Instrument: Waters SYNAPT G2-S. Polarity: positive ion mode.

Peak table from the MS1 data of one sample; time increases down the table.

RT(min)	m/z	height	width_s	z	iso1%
4.74	284.231	8.6e1	3	-	-
4.75	214.915	4.2e2	12	-	-
4.75	118.080	1.9e2	16	-	-
4.76	126.965	3.3e2	10	-	-
4.76	195.120	2.1e2	5	-	-
4.76	135.038	1.3e2	3	-	-
4.77	130.002	2.7e2	11	-	-
4.77	139.957	2.5e2	3	-	-
4.77	268.907	2.4e2	8	-	-
4.77	166.954	2.1e2	9	-	-
4.77	172.971	1.6e2	16	-	-
4.77	144.986	1.4e2	10	-	-
4.78	141.977	3.1e2	8	-	-
4.78	293.110	2.1e2	9	-	-
4.78	109.963	1.5e2	9	-	-
4.78	98.965	1.4e2	4	-	-
4.78	116.972	1.2e2	4	-	-
4.78	413.268	1.8e2	10	-	-
4.78	429.247	1.7e2	13	-	-
4.80	187.092	1.0e2	5	-	-
4.83	171.144	3.4e2	19	-	-
4.83	135.074	3.0e2	11	-	-
4.83	174.144	3.0e2	10	-	-
4.83	105.027	2.5e2	6	-	-
4.83	141.929	1.4e2	7	-	-
4.85	279.864	2.1e2	6	-	-
4.85	135.985	1.8e2	7	-	-
4.85	94.959	1.6e2	12	-	-
4.85	187.121	1.2e2	7	-	-
4.86	214.138	3.6e2	8	-	-
4.86	197.123	2.1e2	11	-	-
4.86	218.923	1.6e2	6	-	-
4.86	181.981	1.2e2	15	-	-
4.87	284.238	2.9e2	10	-	-
4.87	229.137	2.1e2	5	-	-
4.87	93.967	1.2e2	7	-	-
4.88	134.936	3.0e2	4	-	-
4.88	114.964	2.7e2	5	-	-
4.88	97.985	1.3e2	6	-	-
4.89	156.036	4.6e2	2	-	-
4.89	141.978	3.6e2	7	-	-
4.89	181.103	2.7e2	6	-	-
4.89	163.032	2.0e2	5	-	-
4.89	138.983	1.5e2	6	-	-
4.90	195.120	2.5e2	12	-	-
4.90	101.958	1.3e2	5	-	-
4.90	222.958	1.1e2	7	-	-
4.90	178.120	9.0e1	4	-	-
4.91	140.960	2.3e2	11	-	-
4.91	184.988	1.9e2	4	-	-
4.92	209.924	3.6e2	4	-	-
4.92	177.943	2.0e2	20	-	-
4.92	124.081	1.8e2	4	-	-
4.92	261.130	1.3e2	9	-	-
4.92	78.977	6.6e1	6	-	-
4.93	201.882	2.7e2	4	-	-
4.93	98.963	1.6e2	13	-	-
4.93	154.977	1.3e2	3	-	-
4.93	135.110	7.4e1	4	-	-
4.94	233.075	3.2e2	15	-	-
4.94	145.029	1.6e2	11	-	-
4.94	181.929	1.5e2	17	-	-
4.95	301.079	3.3e2	4	-	-
4.95	143.952	1.6e2	5	-	-
4.95	179.101	1.4e2	8	-	-
4.95	384.267	1.3e2	6	-	-
4.95	139.957	8.9e1	5	-	-
4.96	190.927	2.4e2	5	-	-
4.96	193.925	2.3e2	6	-	-
4.96	312.326	1.9e2	8	-	-
4.96	172.973	1.3e2	3	-	-
4.97	268.910	3.7e2	8	-	-
4.97	170.091	1.6e2	13	-	-
4.98	214.914	4.2e2	8	-	-
4.98	195.908	3.5e2	8	-	-
4.99	161.007	4.6e2	8	-	-
4.99	99.963	1.7e2	9	-	-
4.99	117.929	1.3e2	9	-	-
5.01	130.059	2.6e2	27	-	-
5.01	174.144	2.2e2	9	-	-
5.01	95.967	2.1e2	11	-	-
5.05	103.949	2.3e2	8	-	-
5.05	177.122	2.1e2	13	-	-
5.05	189.017	1.5e2	14	-	-
5.06	192.159	2.2e2	3	-	-
5.06	136.915	1.6e2	7	-	-
5.06	223.904	1.6e2	3	-	-
5.06	282.901	1.1e2	7	-	-
5.07	184.988	2.1e2	5	-	-
5.07	158.957	1.6e2	8	-	-
5.07	279.864	1.4e2	8	-	-
5.07	91.047	1.3e2	11	-	-
5.07	133.080	9.9e1	10	-	-
5.08	139.984	4.9e2	10	-	-
5.08	218.105	3.3e2	12	-	-
5.08	199.146	1.6e2	8	-	-
5.08	209.974	1.5e2	8	-	-
5.08	122.054	1.5e2	4	-	-
5.08	216.095	8.6e1	10	-	-
5.09	192.141	2.6e2	16	-	-
5.09	181.926	2.0e2	4	-	-
5.09	138.981	1.8e2	3	-	-
5.09	182.023	9.6e1	4	-	-
5.10	384.269	2.1e2	7	-	-
5.10	126.980	1.6e2	8	-	-
5.10	177.943	1.3e2	3	-	-
5.10	82.007	1.1e2	10	-	-
5.11	114.959	2.5e2	12	-	-
5.11	229.137	2.2e2	5	-	-
5.11	281.101	1.2e2	5	-	-
5.11	89.933	1.1e2	4	-	-
5.12	136.924	2.7e2	4	-	-
5.12	119.080	1.1e2	4	-	-
5.13	149.017	3.9e2	3	-	-
5.13	138.965	1.9e2	16	-	-
5.14	204.112	3.2e2	3	-	-
5.14	312.326	3.1e2	6	-	-
5.14	111.085	2.2e2	5	-	-
5.14	112.962	2.2e2	7	-	-
5.14	241.102	2.0e2	4	-	-
5.14	158.082	1.3e2	14	-	-
5.15	173.042	3.2e2	10	-	-
5.15	195.117	2.6e2	9	-	-
5.15	100.925	2.5e2	11	-	-
5.15	163.033	1.6e2	5	-	-
5.16	485.372	4.8e2	5	-	-
5.16	110.002	2.2e2	8	-	-
5.16	383.263	2.1e2	6	-	-
5.16	195.997	1.4e2	4	-	-
5.16	100.951	4.1e2	4	-	-
5.16	182.956	3.2e2	11	-	-
5.16	166.954	2.9e2	3	-	-
5.16	220.931	1.9e2	4	-	-
5.17	140.955	2.5e2	4	-	-
5.17	156.958	2.1e2	7	-	-
5.17	368.271	1.4e2	4	-	-
5.17	182.130	1.3e2	5	-	-
5.17	236.935	1.3e2	11	-	-
5.17	193.925	1.2e2	4	-	-
5.18	151.916	3.3e2	6	-	-
5.18	114.965	2.6e2	6	-	-
5.18	243.181	2.2e2	4	-	-
5.18	103.949	2.1e2	3	-	-
5.19	144.076	2.9e2	4	-	-
5.19	131.924	2.1e2	2	-	-
5.19	181.927	2.1e2	3	-	-
5.20	125.980	4.4e2	10	-	-
5.20	92.960	1.4e2	6	-	-
5.21	192.944	3.2e2	9	-	-
5.21	136.926	2.6e2	5	-	-
5.21	281.099	1.6e2	10	-	-
5.21	130.002	1.1e2	7	-	-
5.22	192.934	1.8e2	7	-	-
5.22	122.090	1.5e2	12	-	-
5.22	177.121	1.4e2	3	-	-
5.22	148.082	7.8e1	6	-	-
5.23	120.005	8.9e1	6	-	-
5.26	142.959	3.5e2	4	-	-
5.26	284.290	2.6e2	7	-	-
5.26	181.930	2.0e2	5	-	-
5.26	140.993	1.8e2	10	-	-
5.26	223.903	1.4e2	7	-	-
5.26	309.186	1.2e2	7	-	-
5.27	199.177	3.5e2	7	-	-
5.27	191.935	2.5e2	7	-	-
5.27	152.974	1.9e2	6	-	-
5.27	125.101	1.3e2	20	-	-
5.28	102.006	4.2e2	6	-	-
5.29	233.075	2.7e2	7	-	-
5.29	209.922	2.4e2	10	-	-
5.29	177.124	2.1e2	3	-	-
5.29	158.957	2.0e2	9	-	-
5.29	140.958	1.9e2	6	-	-
5.29	170.090	1.9e2	9	-	-
5.29	135.986	1.6e2	10	-	-
5.29	144.986	1.5e2	14	-	-
5.29	136.106	8.9e1	5	-	-
5.30	100.950	4.3e2	2	-	-
5.30	170.973	3.4e2	25	-	-
5.30	313.906	2.2e2	7	-	-
5.30	229.137	1.9e2	10	-	-
5.30	189.017	1.6e2	7	-	-
5.30	285.241	1.4e2	6	-	-
5.30	172.128	3.0e2	5	-	-
5.30	173.044	2.9e2	27	-	-
5.30	138.985	2.6e2	8	-	-
5.30	184.989	2.4e2	6	-	-
5.30	174.124	2.3e2	8	-	-
5.30	199.145	2.2e2	5	-	-
5.30	201.883	2.0e2	4	-	-
5.30	282.908	1.3e2	6	-	-
5.32	200.142	4.4e2	5	-	-
5.32	284.237	2.0e2	14	-	-
5.32	218.106	1.9e2	4	-	-
5.33	197.124	2.9e2	16	-	-
5.33	166.953	2.5e2	7	-	-
5.33	135.075	2.5e2	14	-	-
5.33	285.296	1.4e2	5	-	-
5.34	112.964	2.1e2	5	-	-
5.34	181.928	2.0e2	5	-	-
5.34	218.924	9.9e1	7	-	-
5.35	191.937	4.7e2	4	-	-
5.35	312.328	3.7e2	5	-	-
5.35	163.034	1.5e2	24	-	-
5.35	136.913	9.3e1	3	-	-
5.35	136.926	3.1e2	4	-	-
5.35	277.105	1.5e2	5	-	-
5.35	171.029	1.2e2	5	-	-
5.36	214.138	3.1e2	3	-	-
5.36	181.102	2.7e2	5	-	-
5.36	204.112	2.0e2	2	-	-
5.36	138.094	1.3e2	5	-	-
5.36	429.247	1.2e2	3	-	-
5.36	136.070	1.0e2	4	-	-
5.37	90.969	1.6e2	4	-	-
5.37	134.051	1.4e2	6	-	-
5.37	100.926	1.3e2	12	-	-
5.37	168.947	8.4e1	4	-	-
5.38	131.062	1.1e2	5	-	-
5.38	156.957	1.0e2	7	-	-
5.39	317.047	1.6e2	8	-	-
5.39	98.964	1.3e2	14	-	-
5.39	219.897	1.3e2	10	-	-
5.40	111.961	2.5e2	9	-	-
5.40	114.085	2.0e2	10	-	-
5.40	211.090	1.4e2	4	-	-
5.41	187.090	2.3e2	6	-	-
5.41	131.944	1.6e2	14	-	-
5.41	133.058	1.4e2	12	-	-
5.41	114.958	1.2e2	8	-	-
5.42	156.037	4.5e2	9	-	-
5.42	104.002	4.1e2	9	-	-
5.42	140.961	3.3e2	3	-	-
5.42	413.274	3.2e2	16	-	-
5.42	131.923	2.5e2	7	-	-
5.42	127.973	2.4e2	6	-	-
5.42	179.058	1.7e2	7	-	-
5.42	177.943	1.5e2	16	-	-
5.42	101.958	7.6e1	10	-	-
5.43	277.102	4.1e2	5	-	-
5.43	115.959	1.6e2	6	-	-
5.43	133.921	1.2e2	7	-	-
5.43	112.951	1.2e2	7	-	-
5.47	133.080	2.9e2	6	-	-
5.47	98.978	1.9e2	8	-	-
5.47	122.054	1.3e2	9	-	-
5.49	268.908	4.0e2	6	-	-
5.49	144.075	3.2e2	5	-	-
5.49	384.270	3.0e2	5	-	-
5.49	89.053	1.9e2	4	-	-
5.49	124.950	1.8e2	5	-	-
5.49	127.975	1.6e2	5	-	-
5.50	171.144	3.6e2	12	-	-
5.50	284.206	2.0e2	10	-	-
5.50	218.863	1.5e2	4	-	-
5.51	99.961	2.2e2	3	-	-
5.51	209.926	2.0e2	9	-	-
5.51	136.107	1.8e2	9	-	-
5.51	232.072	1.2e2	6	-	-
5.51	233.076	8.1e1	2	-	-
5.51	223.902	1.8e2	9	-	-
5.52	170.971	2.3e2	7	-	-
5.52	181.103	2.1e2	3	-	-
5.52	184.883	1.6e2	5	-	-
5.52	93.967	1.5e2	4	-	-
5.52	140.955	1.4e2	9	-	-
5.52	138.960	1.0e2	8	-	-
5.53	125.980	3.6e2	11	-	-
5.53	136.924	2.2e2	4	-	-
5.53	97.954	1.6e2	7	-	-
5.54	301.075	3.8e2	7	-	-
5.54	231.117	2.5e2	12	-	-
5.54	190.928	2.3e2	6	-	-
5.54	140.062	2.2e2	7	-	-
5.54	201.072	1.1e2	3	-	-
5.55	154.977	1.9e2	28	-	-
5.55	89.052	1.1e2	4	-	-
5.56	126.963	2.8e2	10	-	-
5.56	367.268	1.1e2	14	-	-
5.57	214.138	2.9e2	13	-	-
5.57	187.123	2.1e2	2	-	-
5.57	127.950	7.9e1	5	-	-
5.59	229.137	2.4e2	3	-	-
5.59	192.935	1.8e2	4	-	-
5.59	168.949	1.3e2	7	-	-
5.59	209.977	1.3e2	19	-	-
5.61	149.017	3.8e2	9	-	-
5.61	268.908	3.2e2	6	-	-
5.61	192.142	2.8e2	10	-	-
5.61	135.074	2.2e2	7	-	-
5.61	429.252	2.1e2	6	-	-
5.61	236.935	1.9e2	15	-	-
5.61	284.241	1.4e2	9	-	-
5.61	177.944	1.3e2	9	-	-
5.61	124.950	1.0e2	7	-	-
5.62	137.959	3.6e2	6	-	-
5.62	284.237	2.8e2	9	-	-
5.62	195.118	2.7e2	13	-	-
5.62	170.091	2.1e2	11	-	-
5.62	167.913	1.8e2	9	-	-
5.62	209.925	1.8e2	14	-	-
5.62	112.965	1.4e2	9	-	-
5.62	136.069	1.1e2	9	-	-
5.64	135.985	2.4e2	7	-	-
5.64	126.981	1.7e2	10	-	-
5.64	88.975	1.2e2	9	-	-
5.64	414.279	1.2e2	6	-	-
5.68	195.908	4.4e2	16	-	-
5.68	114.959	2.1e2	17	-	-
5.68	138.981	1.8e2	8	-	-
5.68	187.090	1.7e2	10	-	-
5.68	115.957	1.4e2	9	-	-
5.68	147.111	8.8e1	7	-	-
5.69	208.939	2.0e2	7	-	-
5.69	215.083	1.3e2	7	-	-
5.69	194.076	8.7e1	8	-	-
5.70	172.972	1.8e2	6	-	-
5.70	105.027	1.6e2	7	-	-
5.70	181.101	1.1e2	9	-	-
5.71	301.079	4.2e2	9	-	-
5.71	142.960	2.7e2	12	-	-
5.71	429.247	2.4e2	7	-	-
5.71	197.125	2.1e2	10	-	-
5.71	239.144	1.3e2	5	-	-
5.71	317.050	1.2e2	9	-	-
5.72	171.144	3.9e2	17	-	-
5.72	413.269	2.4e2	12	-	-
5.72	131.923	2.3e2	7	-	-
5.72	118.058	2.3e2	11	-	-
5.72	181.981	1.9e2	8	-	-
5.73	158.955	3.1e2	3	-	-
5.73	174.143	3.1e2	4	-	-
5.73	97.954	2.6e2	13	-	-
5.73	218.926	2.4e2	6	-	-
5.73	275.047	1.9e2	5	-	-
5.73	136.106	1.6e2	13	-	-
5.73	143.953	1.1e2	6	-	-
5.74	161.007	3.0e2	17	-	-
5.74	215.087	2.2e2	4	-	-
5.74	199.175	1.7e2	9	-	-
5.74	98.964	1.5e2	4	-	-
5.74	90.969	1.1e2	9	-	-
5.75	190.929	2.8e2	12	-	-
5.75	138.966	1.6e2	23	-	-
5.75	194.949	1.4e2	5	-	-
5.76	114.963	4.2e2	5	-	-
5.76	118.080	2.2e2	9	-	-
5.76	312.326	2.1e2	7	-	-
5.76	384.269	1.9e2	13	-	-
5.77	225.105	2.7e2	12	-	-
5.77	139.958	1.2e2	11	-	-
5.77	187.121	1.2e2	4	-	-
5.78	301.074	4.0e2	15	-	-
5.78	115.957	1.9e2	4	-	-
5.79	133.079	2.1e2	9	-	-
5.79	134.935	1.7e2	4	-	-
5.79	136.915	1.0e2	7	-	-
5.80	144.075	4.2e2	12	-	-
5.80	316.211	2.0e2	3	-	-
5.80	91.048	1.9e2	13	-	-
5.80	367.266	1.6e2	3	-	-
5.80	211.090	1.6e2	8	-	-
5.81	199.145	2.4e2	8	-	-
5.81	177.943	1.1e2	6	-	-
5.81	225.107	3.5e2	7	-	-
5.81	103.949	2.2e2	19	-	-
5.81	114.959	1.5e2	3	-	-
5.81	306.161	1.1e2	8	-	-
5.82	215.084	3.8e2	5	-	-
5.82	140.995	2.7e2	2	-	-
5.82	140.960	2.0e2	10	-	-
5.82	131.944	1.4e2	6	-	-
5.82	218.922	1.2e2	8	-	-
5.83	192.141	3.3e2	2	-	-
5.83	95.966	2.7e2	9	-	-
5.83	309.188	2.4e2	3	-	-
5.83	144.976	1.8e2	18	-	-
5.83	194.934	1.6e2	6	-	-
5.83	321.129	1.6e2	6	-	-
5.83	288.922	1.3e2	5	-	-
5.83	284.241	1.3e2	4	-	-
5.83	170.924	1.0e2	6	-	-
5.84	182.956	3.3e2	5	-	-
5.84	140.063	2.2e2	7	-	-
5.84	201.106	2.0e2	15	-	-
5.84	429.250	1.9e2	6	-	-
5.84	105.027	1.7e2	7	-	-
5.84	110.002	1.3e2	6	-	-
5.85	127.973	3.0e2	20	-	-
5.85	279.862	1.9e2	10	-	-
5.85	126.981	1.1e2	3	-	-
5.85	219.896	9.6e1	6	-	-
5.86	283.174	5.0e2	8	-	-
5.86	328.234	3.7e2	4	-	-
5.86	245.098	2.7e2	8	-	-
5.86	321.133	2.6e2	7	-	-
5.86	222.957	2.4e2	8	-	-
5.86	293.110	1.9e2	6	-	-
5.86	98.978	1.7e2	4	-	-
5.89	130.001	2.6e2	6	-	-
